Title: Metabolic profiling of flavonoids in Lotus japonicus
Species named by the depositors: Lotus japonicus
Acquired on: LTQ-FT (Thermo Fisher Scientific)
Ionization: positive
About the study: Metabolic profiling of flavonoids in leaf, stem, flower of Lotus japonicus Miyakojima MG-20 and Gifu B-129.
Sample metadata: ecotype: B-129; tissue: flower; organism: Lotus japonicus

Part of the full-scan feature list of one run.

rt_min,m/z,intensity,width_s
27.92,260.110,8.9e3,42
27.92,561.858,8.2e3,205
27.92,277.136,6.0e3,31
27.96,549.264,3.6e4,16
27.96,406.158,2.7e4,12
27.96,550.842,1.9e4,320
27.96,286.124,1.7e4,16
27.96,559.362,1.7e4,57
27.96,611.234,1.7e4,16
27.96,562.836,1.5e4,114
27.96,367.230,9.1e3,62
28.02,414.686,3.7e4,13
28.02,1118.681,2.1e4,26
28.02,294.263,1.5e4,23
28.02,282.095,1.1e4,19
28.02,1124.743,1.1e4,273
28.02,1125.612,8.3e3,134
28.02,203.095,7.2e3,35
28.02,405.463,6.7e3,35
28.02,559.855,4.1e3,36
28.08,1146.753,2.6e4,43
28.08,612.820,1.9e4,28
28.08,531.176,1.1e4,14
28.08,281.171,8.2e3,143
28.14,203.083,1.4e4,63
28.14,267.236,8.9e3,40
28.14,1123.540,5.7e3,116
28.20,379.039,2.1e4,67
28.20,282.094,6.1e3,14
28.26,389.217,2.9e4,30
28.26,305.143,1.1e4,67
28.26,559.368,8.0e3,33
28.26,1101.626,5.9e3,18
28.30,550.849,3.6e4,1757
28.30,562.844,3.0e4,507
28.30,1109.663,2.2e4,140
28.30,203.082,1.7e4,77
28.30,374.896,1.7e4,281
28.30,280.920,1.1e4,259
28.30,1140.614,1.1e4,28
